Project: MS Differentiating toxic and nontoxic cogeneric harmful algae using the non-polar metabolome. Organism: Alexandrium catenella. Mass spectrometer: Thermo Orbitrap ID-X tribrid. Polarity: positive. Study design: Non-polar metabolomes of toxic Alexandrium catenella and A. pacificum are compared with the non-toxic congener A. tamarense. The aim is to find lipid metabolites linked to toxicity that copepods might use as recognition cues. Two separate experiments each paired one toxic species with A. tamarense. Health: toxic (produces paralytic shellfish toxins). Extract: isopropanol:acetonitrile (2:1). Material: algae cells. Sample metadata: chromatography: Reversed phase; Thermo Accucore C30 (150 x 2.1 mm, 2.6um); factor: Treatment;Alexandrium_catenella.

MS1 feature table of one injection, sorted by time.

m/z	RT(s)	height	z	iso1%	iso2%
1868.478	453	9.0e5	1	70	-
839.754	453	7.2e5	-	-	-
1044.801	453	6.7e5	1	94	-
895.737	453	5.6e5	-	-	-
795.648	454	3.4e6	1	50	14
819.727	454	1.9e6	1	33	-
1451.403	454	1.2e6	1	123	-
1290.405	454	9.5e5	1	127	109
838.750	454	7.4e5	-	-	-
788.654	454	5.0e5	-	-	-
896.791	454	2.9e6	1	61	-
980.770	454	2.6e6	1	70	-
846.754	454	9.2e5	1	66	-
1771.388	454	8.5e5	1	56	-
930.755	454	7.2e5	1	66	-
918.812	454	6.3e5	-	-	-
545.457	454	5.0e5	-	-	-
1739.412	455	3.1e6	1	104	74
819.648	455	2.5e6	1	58	-
1618.321	455	1.6e6	1	90	52
1587.351	455	1.5e6	1	139	73
1713.397	455	1.4e6	1	83	-
1563.351	455	1.2e6	1	126	47
870.776	455	9.5e5	1	84	-
549.488	455	7.1e5	-	-	-
436.342	455	4.9e5	-	-	-
495.441	455	1.7e6	1	32	-
882.755	455	1.2e6	1	88	-
861.637	455	7.8e5	1	65	-
823.680	455	5.5e5	-	-	-
833.819	455	4.8e5	-	-	-
896.770	456	3.4e6	1	68	-
1689.397	456	3.3e6	1	124	82
1668.337	456	2.6e6	1	136	77
1020.823	456	2.0e6	1	67	29
1046.838	456	1.5e6	1	73	-
1642.321	456	1.3e6	1	133	66
1612.354	456	1.0e6	-	-	-
882.737	456	1.0e6	-	-	-
898.750	456	8.0e5	-	-	-
1027.815	456	6.0e5	-	-	-
1572.146	456	5.1e5	-	-	-
1812.517	456	4.3e5	-	-	-
828.708	456	2.9e6	1	54	-
752.677	456	2.7e6	1	32	-
802.692	456	1.5e6	1	36	-
1720.367	456	8.5e5	1	83	-
1694.353	456	7.5e5	1	127	67
595.472	456	6.5e5	-	-	-
913.650	456	5.6e5	-	-	-
822.755	456	5.1e5	1	78	-
523.472	456	4.5e5	-	-	-
900.744	457	1.3e6	1	63	-
726.661	457	1.1e6	1	71	-
856.722	457	5.0e5	-	-	-
1765.428	458	2.9e6	1	163	-
1715.411	458	2.8e6	1	128	-
938.781	458	1.0e6	-	-	-
823.823	458	8.7e5	-	-	-
1770.384	458	7.1e5	-	-	-
1796.399	458	5.0e5	1	168	-
1668.404	458	4.4e5	-	-	-
736.718	458	1.4e6	1	64	-
894.812	458	1.1e6	1	71	-
837.839	458	6.8e5	-	-	-
1791.444	459	3.2e6	1	127	-
1919.506	459	2.4e6	1	173	95
1434.145	459	1.4e6	1	65	-
1822.415	459	7.9e5	1	75	82
1772.397	459	7.3e5	-	-	-
984.801	459	6.5e5	-	-	-
983.781	459	5.8e5	-	-	-
1924.463	459	4.7e5	-	-	-
1893.491	459	4.7e6	1	177	93
897.694	459	4.1e6	1	69	24
920.771	459	4.0e6	1	63	-
1843.474	459	3.6e6	1	115	77
1867.475	459	2.7e6	1	147	-
995.781	459	2.2e6	1	80	-
1742.431	459	1.8e6	-	-	-
1024.833	459	1.6e6	1	94	-
948.801	459	1.2e6	1	72	-
1873.434	459	9.3e5	-	-	-
985.805	459	7.0e5	-	-	-
1848.430	459	5.0e5	1	181	78
824.826	459	4.7e5	-	-	-
1009.796	459	4.5e5	-	-	-
904.739	460	1.6e6	1	81	-
1899.450	460	8.3e5	-	-	-
1847.487	460	6.3e5	-	-	-
1011.820	460	5.6e5	-	-	-
1768.446	460	3.0e6	1	82	-
772.649	460	1.8e6	1	73	-
910.807	460	1.7e6	-	-	-
492.405	460	1.6e6	1	24	-
1433.142	460	1.3e6	-	-	-
1364.424	460	1.0e6	1	125	-
963.684	460	6.1e5	-	-	-
778.692	461	1.9e6	1	56	-
1773.403	461	1.0e6	-	-	-
